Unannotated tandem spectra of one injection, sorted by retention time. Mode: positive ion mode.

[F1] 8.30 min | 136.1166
121.0877:100 120.0797:45 134.0939:26 92.0489:24 119.0703:22 122.0894:13 106.0617:12 116.9258:12 94.0609:12 93.0561:11 117.0571:11 96.0830:10 107.0673:10 106.0971:9 108.0763:9 105.0562:5 132.0724:4 121.1424:4

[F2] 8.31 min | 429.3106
427.3412:100 411.2804:29 429.3090:22 232.1780:20 373.1393:20 363.2451:18 107.9604:18 121.0986:17 226.9674:17 123.1174:16 314.2140:16 427.2291:16 317.0567:14 221.1348:13 189.0170:13 170.9939:12 325.0873:12 213.1669:11 213.1146:10 397.2715:9 413.2442:9 370.8516:8 158.9635:8 322.9021:8 206.1046:5

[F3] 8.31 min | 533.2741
515.2427:100 516.2540:72 262.9215:37 505.2512:36 530.3831:32 513.8625:26 147.1184:26 200.9627:25 279.0614:25 489.2525:24 514.7742:24 375.8545:24 158.9585:23 398.2718:23 107.9687:23 477.2217:23 529.8332:22 414.2238:22 402.8364:21 261.1851:21 417.2592:21 495.7227:21 350.2397:21 517.2923:21 530.8185:20 488.2537:20 193.1463:19 501.2235:19

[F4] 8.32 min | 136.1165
121.0884:100 120.0808:85 122.0878:27 106.0635:26 123.0955:21 134.0966:21 132.0817:16 91.0493:14 94.0635:13 119.0900:13 107.0741:12 93.0427:11 118.0649:11 93.0696:11 121.0571:9 122.1061:9 117.0562:8 123.1573:8 120.8820:4

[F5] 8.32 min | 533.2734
515.2444:100 516.2458:52 531.3787:19 466.3379:16 219.0712:15 461.2248:15 517.2841:14 169.0452:14 291.1484:14 379.1339:13 505.7254:13 531.3192:13 150.9402:13 233.1558:13 262.9283:13 519.2275:12 517.2330:12 365.2966:12 518.2258:12 175.9534:11 373.2974:11 470.3692:11 506.2581:11 325.0626:11 394.9035:11 277.1898:10 252.0550:10 369.2020:10

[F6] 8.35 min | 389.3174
179.1424:100 123.0796:30 167.1438:18 149.1308:18 145.1100:15 180.1481:13 333.2409:12 135.0790:12 173.1323:11 141.0914:11 149.0173:10 171.1088:10 217.1580:10 161.0971:10 301.2077:10 111.9971:10 121.0989:10 123.1132:10 178.1621:9 199.1391:9 340.3189:9 177.1243:9 357.2776:9 282.8850:9 263.1772:9 239.1718:9 302.2206:8 105.0707:8

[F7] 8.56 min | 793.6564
381.2982:100 382.3053:37 265.1796:15 243.9421:14 380.2863:14 209.0816:13 379.2275:12 379.2624:12 385.2351:12 379.9255:12 519.8454:12 248.1746:11 378.3173:11 316.8982:11 435.3323:11 436.3365:11 205.1548:10 383.3067:10 395.2444:10 453.3101:9 475.8373:9 791.4749:9 383.1870:9 533.3082:9 158.9690:8 436.4571:8 542.8365:8 546.7990:8

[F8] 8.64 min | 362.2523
150.0295:100 226.9526:76 136.0009:69 179.1407:69 347.2184:68 320.0726:59 149.0237:58 149.0462:50 230.0602:49 242.0392:49

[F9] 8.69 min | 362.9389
149.0241:100 158.9657:98 361.2043:67 121.0419:37 178.1648:37 150.0286:33 179.1464:33 289.2637:33 230.0697:32 250.0875:28 226.9503:27 239.2426:27 294.9337:26 249.1536:24 307.2266:24 305.2206:23 361.2720:23 265.2021:20 232.9129:19 346.1962:17

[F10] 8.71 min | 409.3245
189.0906:100 283.1795:24 203.1027:23 121.0616:22 185.0978:20 325.2027:16 191.1108:15 197.1249:15 269.1513:15 95.0869:14 135.0789:14 161.1064:14 137.1291:14 124.1223:14 131.0838:13 162.0905:13 199.1138:13 239.1317:13 255.1452:13 107.0795:13 255.0530:13 119.0826:12 135.1136:12 137.0558:12 147.0487:12 201.1550:12 241.1239:12 109.1031:12

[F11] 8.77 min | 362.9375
158.9654:100 361.1929:56 361.2315:46 149.0243:34 219.1009:34 303.2386:33 226.9540:31 232.0603:31 303.1693:31 249.1536:30 222.9205:29 300.8969:28 202.1923:27 193.1910:27 295.0738:26 305.2548:25 360.3273:24 324.2382:23 122.0292:22 361.2603:22 161.0963:21 319.1872:20 360.2858:18 221.1116:17 343.2217:17 213.1587:14 318.8246:13 361.2756:13

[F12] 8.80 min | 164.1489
135.1042:100 149.1188:62 148.1098:48 136.1035:32 134.0948:29 149.1366:20 121.0859:19 106.0667:18 93.0679:17 120.0838:16 146.0996:16 147.1020:16 132.0798:13 122.0822:12 150.1153:9 136.0060:9

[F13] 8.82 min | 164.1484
135.1048:100 134.0968:86 120.0807:39 149.1157:38 148.1106:36 136.1066:22 132.0753:20 91.0546:17 121.0890:16 138.0866:15 133.0849:14 122.0888:12 146.0851:12 134.1303:10 150.1178:10 106.0668:9 119.0795:9 159.1399:9 136.0873:9 115.9598:7 131.0754:7 103.0570:6

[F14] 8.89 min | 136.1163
121.0880:100 120.0803:51 106.0619:14 122.0880:13 134.0936:11 119.0572:7 115.0565:7 91.0521:6 94.0635:6 124.0709:5 104.0488:5 118.0603:4 124.0022:4 132.0791:4 103.0483:4 123.9047:3 121.1313:2

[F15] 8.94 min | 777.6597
365.3000:100 367.3179:69 366.3058:28 368.3198:18 437.8710:8 368.4529:7 139.0702:6 514.9599:6 158.9648:6 359.6585:6 490.1206:6 720.4458:6 278.2113:6 515.3167:6 775.5192:6 514.8967:5 454.3564:5 549.2159:5 367.4005:5 134.9956:5 252.8739:5 435.3468:5 161.1290:5 453.3495:5 365.0342:4 367.2047:4 433.2482:4 243.9379:4

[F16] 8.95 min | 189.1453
134.0953:100 149.1183:32 105.0686:19 174.1313:19 175.1201:15 135.0974:14 148.1172:14 160.1113:13 107.0835:12 157.0799:12 187.1285:10 102.9577:8 174.1076:7 134.1690:5

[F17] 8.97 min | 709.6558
367.3158:100 365.3042:84 366.3090:33 368.3242:26 280.8893:14 267.1234:14 311.9248:14 158.9584:13 707.4215:13 638.3646:13 216.9198:13 345.1627:12 415.8817:12 389.8998:12 599.4100:12 301.2101:12 370.8090:11 237.0734:11 349.2627:11 369.3211:11 480.2040:11 496.2274:11 366.3578:11 385.2374:11 428.8468:11 243.9374:10 295.1720:10 236.9294:10

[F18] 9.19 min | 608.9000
200.9510:100 336.9268:26 161.1260:22 135.0090:19 607.3926:19 268.8433:18 116.0513:18 337.9206:18 456.1470:17 524.2809:17 201.9510:17 272.9738:17 136.0029:16 441.1365:16 265.9696:15 158.9607:15 226.9476:14 509.2611:14 453.2612:12 254.9948:12 607.3288:12 245.0793:11 310.9376:11 502.7430:11 216.9166:11 461.2575:11 203.1888:10 249.1117:10

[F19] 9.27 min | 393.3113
149.0223:100 167.0330:22 122.0445:21 121.0243:18 205.1260:18 150.0265:17 223.1432:17 333.1462:15 181.0800:14 363.1773:14 207.0574:13 389.1859:13 333.1716:12 281.1702:12 389.7318:11 148.9395:10 391.2302:10 333.2079:9 148.8812:8 391.3010:7 151.0234:7

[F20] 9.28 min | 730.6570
393.2967:100 394.2967:34 413.2700:11 150.0393:9 298.9114:8 294.9403:8 158.9613:8 395.2932:8 363.1470:7 489.8961:7 258.1516:6 406.2514:6 306.8951:6 686.4293:6 339.1997:6 226.9484:6 549.8693:6 663.3709:6 252.8709:6 306.9230:6 361.2040:6 432.2838:6 297.2210:6 336.9347:6 728.2286:5 404.2482:5 497.0891:5 295.1385:5

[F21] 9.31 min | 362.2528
246.9248:100 158.9645:97 90.9847:82 250.1658:50 318.2133:49 226.9466:46 360.3155:44 193.0248:43 230.0596:42 307.1111:42 207.1289:41 232.0630:41 277.1931:41 304.1815:27

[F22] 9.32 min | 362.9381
123.0409:100 158.9648:89 345.2000:89 257.2631:77 232.0596:69 329.1764:64 231.1087:44

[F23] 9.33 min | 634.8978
226.9510:100 294.9398:23 362.9151:21 448.8747:16 158.9601:16 173.0796:15 249.1970:14 268.1525:14 363.8598:14 139.9845:14 632.5007:14 216.9141:13 297.9243:13 425.8358:13 280.8929:12 262.1444:12 569.4821:11 498.8204:11 532.3373:11 410.3002:11 632.2555:11 571.5356:10 406.1665:10 226.9194:10 521.1151:10 631.4901:10 133.0968:9 175.9532:9

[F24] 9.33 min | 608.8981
200.9508:100 226.9494:30 365.1554:18 150.1293:13 253.1111:12 265.9734:12 475.4236:12 250.9059:11 320.8584:11 135.0024:11 325.0335:10 527.7646:10 265.9052:10 280.8962:10 135.0255:10 394.2981:10 235.1166:9 200.7596:9 201.9542:9 207.1258:9 216.9171:9 271.9790:9 336.9272:9 381.3027:9 393.2942:9 239.1466:9 269.8643:9 270.9920:9

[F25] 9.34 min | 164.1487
135.1030:100 134.0947:82 120.0785:33 149.1172:25 148.1101:25 106.0606:11 121.0886:11 73.0689:10 117.0525:10 147.0843:10 104.0467:10 122.0991:10 136.1086:9 148.0610:9 146.0723:9 146.0988:9 95.0730:8 135.0021:7 133.8230:7 118.0624:5

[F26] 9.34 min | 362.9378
158.9630:100 226.9517:58 149.0257:45 167.0659:24 189.1644:24 269.0130:23 90.9750:22 232.0593:22 277.1425:22 301.2088:22 303.1992:21 182.8889:21 361.2444:21 315.1560:20 305.8212:19 275.0163:18 238.1439:17 233.0669:16 305.2472:12

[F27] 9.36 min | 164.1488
135.1028:100 134.0946:57 149.1180:24 120.0792:22 148.1103:19 148.0369:9 105.0694:8 108.0833:8 136.1115:8 107.0751:8 119.0702:7 150.1256:7 146.0940:6 121.0853:5

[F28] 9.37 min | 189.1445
134.0963:100 149.1184:72 135.1009:37 93.0655:21 150.1198:20 133.0713:19 174.1155:19 159.0938:19 173.1084:18 145.0855:17 91.0510:15 175.1197:15 147.1037:12 143.0621:12 134.1526:5

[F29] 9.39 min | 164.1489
134.0952:100 135.1039:86 149.1188:38 148.1108:25 136.1070:19 121.0876:17 118.0605:17 106.0665:10 133.0853:9 120.0757:8 150.1172:8 94.0629:8 117.0657:8 103.0525:7 104.0480:7 102.0448:7 137.0338:5

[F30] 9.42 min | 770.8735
226.9476:100 227.9557:29 362.9291:29 407.3266:24 174.9514:21 218.9178:21 403.0961:21 509.3297:21 116.0794:21 413.9283:21 359.2922:20 430.9052:19 346.3103:18 158.9612:17 294.9385:17 362.9645:16 412.2618:15 703.7853:15 393.2911:15 564.5206:15 722.8456:15 191.1077:15 353.1584:14 413.2718:14 260.9214:14 228.9536:14 280.9067:14 431.2700:14

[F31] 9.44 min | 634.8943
226.9503:100 279.1709:21 393.3033:17 206.0986:17 633.1490:16 477.1039:16 456.8448:15 249.1685:15 158.9588:15 327.8198:15 362.9300:15 117.0677:15 98.9166:14 264.1263:14 293.2502:14 283.1151:14 411.8452:14 588.2847:13 251.0948:13 258.9350:12 394.2978:12 291.1138:12 216.9139:11 331.8643:11 410.8886:11 367.2078:11 428.9706:11 473.2819:11

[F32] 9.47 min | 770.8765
226.9518:100 200.9509:36 294.9356:31 436.8996:27 362.9237:24 306.8938:22 137.0516:21 382.2271:19 366.8144:18 269.1042:18 495.8720:18 501.9532:18 768.0302:17 227.9723:17 413.2633:17 430.9152:17 689.4435:16 309.1922:16 498.9080:16 703.4243:16 207.1768:16 453.7694:16 612.8289:16 210.0282:15 357.1667:15 371.8860:15 218.9231:15 438.2692:15

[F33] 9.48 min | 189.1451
149.1196:100 134.0967:62 148.1114:20 135.0988:18 120.9608:17 173.1138:15 150.1185:14

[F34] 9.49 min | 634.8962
226.9515:100 158.9633:27 227.9545:21 393.2978:18 216.9144:15 317.0996:14 538.3103:12 223.0986:12 293.1384:12 570.8895:12 222.1869:12 280.9000:12 267.1663:11 322.1877:11 362.9270:11 471.2805:11 600.4107:11 631.3709:11 226.9887:10 372.1832:10 510.1345:10 567.3714:10 295.1112:10 357.1569:10 570.7374:10 349.1832:10 498.2168:10 547.1705:9

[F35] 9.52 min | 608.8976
200.9525:100 336.9203:28 226.9554:16 158.9692:13 186.1340:13 138.1310:12 255.2316:11 341.0768:11 576.3534:9 515.9193:9 438.4638:9 271.0061:9 575.7706:9 202.9574:9 207.0980:9 281.2076:9 357.1653:9 490.3203:9 239.1291:8 135.0052:8 252.8680:8 288.9190:8 250.8848:8 262.1422:8 473.3188:8 603.5079:8 269.8639:8 342.0471:8

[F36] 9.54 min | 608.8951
200.9533:100 237.1147:22 210.0904:20 226.9520:20 336.9239:20 318.9677:18 490.3516:17 251.0837:17 474.3243:17 158.9658:16 252.8749:16 198.9628:15 269.8708:15 605.3630:15 203.0569:15 273.1928:15 270.9853:14 227.9560:14 362.7615:13 425.2795:13 394.3073:13 114.1007:13 205.0840:12 120.0894:12 135.0054:12 413.2625:11 402.8743:11 503.4072:11

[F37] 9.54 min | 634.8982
226.9500:100 294.9432:22 158.9658:20 394.3080:16 298.8678:14 226.9985:13 338.3328:13 456.8390:13 82.9071:12 267.0762:11 267.1933:11 132.9895:11 299.1568:11 286.9471:11 521.2676:11 185.1173:10 282.8891:10 150.1281:10 236.9002:10 270.9802:10 393.3009:10 501.4176:10 429.7566:9 226.8636:9 368.8708:9 228.9547:9 271.1113:9 436.8821:9

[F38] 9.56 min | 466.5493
242.2846:100 184.8843:71 132.9871:64 261.0123:60 447.3134:56 329.8531:55 270.3137:54 135.0052:51 233.0955:49 149.1269:48 107.9665:45 464.5057:45 405.2220:41 190.0534:40 236.0950:40 406.2803:36 329.1595:35 403.3093:33 347.2306:32 240.2660:29 428.2679:24 464.3770:24 195.1046:19

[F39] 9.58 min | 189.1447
134.0959:100 149.1177:42 150.1214:30 93.0735:25 146.0945:23 159.0868:23 135.1018:18 173.1038:16 120.0804:16 156.0864:15 133.9572:15 161.1115:15 108.9023:14 106.0625:13 148.1125:13 145.0764:12 174.1131:12

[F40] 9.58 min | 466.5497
158.9614:100 240.9108:71 213.0773:66 436.3236:57 153.0578:54 261.0795:53 291.2709:52 107.0074:50 303.1276:45 240.2718:44 125.1288:43 279.1118:43 223.0928:41 464.3163:39 107.9627:38 337.1724:37 351.1759:36 352.1761:31 450.5216:30 286.8148:29 411.3054:25 436.3860:19

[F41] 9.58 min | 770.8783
226.9524:100 362.9207:31 420.9064:15 689.7656:15 294.9388:14 217.1931:13 566.0073:13 237.0098:13 388.8603:12 499.9110:12 295.9359:12 445.1392:12 504.7953:11 410.8616:11 416.8617:11 739.8596:11 262.8834:10 286.9126:10 568.8138:10 732.8659:10 767.6102:10 415.2866:10 430.9386:10 446.9340:10 461.0756:10 255.9310:9 709.5479:9 431.9158:9

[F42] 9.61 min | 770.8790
226.9505:100 362.9312:42 158.9654:32 294.9408:31 430.9087:30 227.9662:22 216.9176:21 120.9631:20 352.9161:20 298.0281:19 158.9941:17 441.2983:16 184.0759:16 429.7803:16 243.9470:15 312.2951:15 163.1413:14 388.3113:14 390.2628:14 377.3578:14 388.8527:14 339.2441:13 397.3122:13 497.8221:13 498.8928:13 228.9512:13 496.8368:13 391.0417:12

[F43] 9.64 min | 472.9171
200.9509:100 135.0044:58 471.3350:28 180.0740:23 160.0820:18 294.9328:16 344.8116:16 371.1656:15 413.2932:15 470.3035:15 265.1170:14 293.9151:14 471.3650:14 470.2517:14 267.1917:14 416.3080:13 403.2875:13 226.9492:13 407.2860:12 202.9650:11 197.9663:11 184.8835:10 304.0283:7

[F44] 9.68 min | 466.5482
150.1252:100 158.9630:100 107.9651:91 409.2386:86 418.2496:86 305.1275:80 278.1758:79 242.2818:73 267.1184:70 275.1568:64 267.1574:55 407.9995:55 219.0896:53 140.9546:52 295.1566:48 307.1437:48 330.2114:41 417.2083:36 319.2804:30 421.1933:30 368.9242:29 376.1958:26

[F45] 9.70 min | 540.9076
200.9530:100 226.9507:31 538.5924:23 201.9633:21 237.1541:18 109.1011:17 158.9615:16 243.9571:15 280.8638:15 135.0005:15 181.0749:14 299.1322:14 539.3507:13 293.1730:12 507.2268:12 200.8533:12 539.2305:12 259.1315:12 378.9138:12 537.5820:12 181.0937:12 240.2443:11 252.8713:11 222.1221:10 268.9654:10 355.8086:10 328.9067:10 338.2516:10

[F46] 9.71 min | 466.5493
407.2796:100 96.9162:95 240.2720:88 211.1327:82 306.8468:74 162.9432:71 214.2411:71 375.2771:71 398.1896:71 249.1821:66 164.0782:62 243.8949:54 343.2184:54 275.0408:51 270.3053:43 315.1859:42 462.9926:42 363.6863:35 411.2050:26

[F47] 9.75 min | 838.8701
226.9494:100 362.9270:65 430.9098:53 158.9608:37 294.9342:35 385.1959:28 216.9352:27 572.0797:25 761.8694:23 90.9781:22 453.2252:21 472.8810:20 825.8367:19 478.8591:19 501.8444:19 98.9150:18 295.9479:17 419.8049:17 175.9457:17 276.9318:17 329.2458:17 423.1880:17 176.9291:16 381.2861:16 483.2240:16 598.8666:16 328.9137:16 431.9299:16

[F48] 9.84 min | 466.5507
98.1050:100 239.1563:100 385.2620:100 249.1535:85 283.1126:85 464.2519:85 405.2934:79 265.2214:75 399.2343:75 239.1194:74 153.0209:71 158.9664:71 242.2873:69 303.2142:68 379.1768:68 193.0830:66 107.9648:65 348.2617:62 278.8625:56 309.1586:54 413.9614:47 292.2635:46 128.9533:43 407.1827:37 464.3247:34 320.2226:32 226.9438:25

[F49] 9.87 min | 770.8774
226.9508:100 362.9276:53 243.9383:17 498.9021:16 430.9117:14 294.9429:13 747.8155:13 227.9610:12 293.1722:11 362.8448:11 158.9586:11 220.1386:11 307.9451:11 295.9388:11 638.1594:11 599.5082:11 270.9790:10 498.8250:10 567.8307:10 333.9564:9 531.8831:9 634.3693:9 666.8450:9 339.1224:9 579.5665:9 346.9996:9 404.9083:9 282.8878:9

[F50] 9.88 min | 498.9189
497.3951:100 226.9523:70 158.9624:59 226.9263:11 496.8299:11 228.9561:9 90.9739:9 252.8691:9 463.2813:9 140.9560:8 230.9311:8 276.9437:8 357.1405:8 453.3542:8 481.3073:8 474.4986:7 127.0120:7 427.2569:7 253.1460:7 235.1221:7 160.9668:6 444.3188:6 423.3374:6 492.6512:6 309.1258:6 496.2623:6 449.1225:6 209.0718:6

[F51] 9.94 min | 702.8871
226.9515:100 362.9259:33 158.9622:20 227.9526:18 543.2908:13 140.0767:12 189.0503:12 197.9754:11 650.9032:11 587.3796:11 401.2771:11 558.5044:11 629.8324:11 294.9395:10 654.4266:10 568.3111:10 637.5576:10 90.9735:10 327.9507:10 352.2547:10 415.8386:10 514.0759:10 430.9161:9 567.4290:9 229.7529:9 286.9060:9 565.2361:9 242.9257:9

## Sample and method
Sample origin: Acropora yongei
Acquired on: maXis
Preparation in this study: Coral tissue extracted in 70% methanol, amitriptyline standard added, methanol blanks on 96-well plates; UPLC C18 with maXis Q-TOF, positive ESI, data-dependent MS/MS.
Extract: 70% methanol
Method: C18 UPLC, positive ESI, maXis Q-TOF
Material: coral tissue extract
Data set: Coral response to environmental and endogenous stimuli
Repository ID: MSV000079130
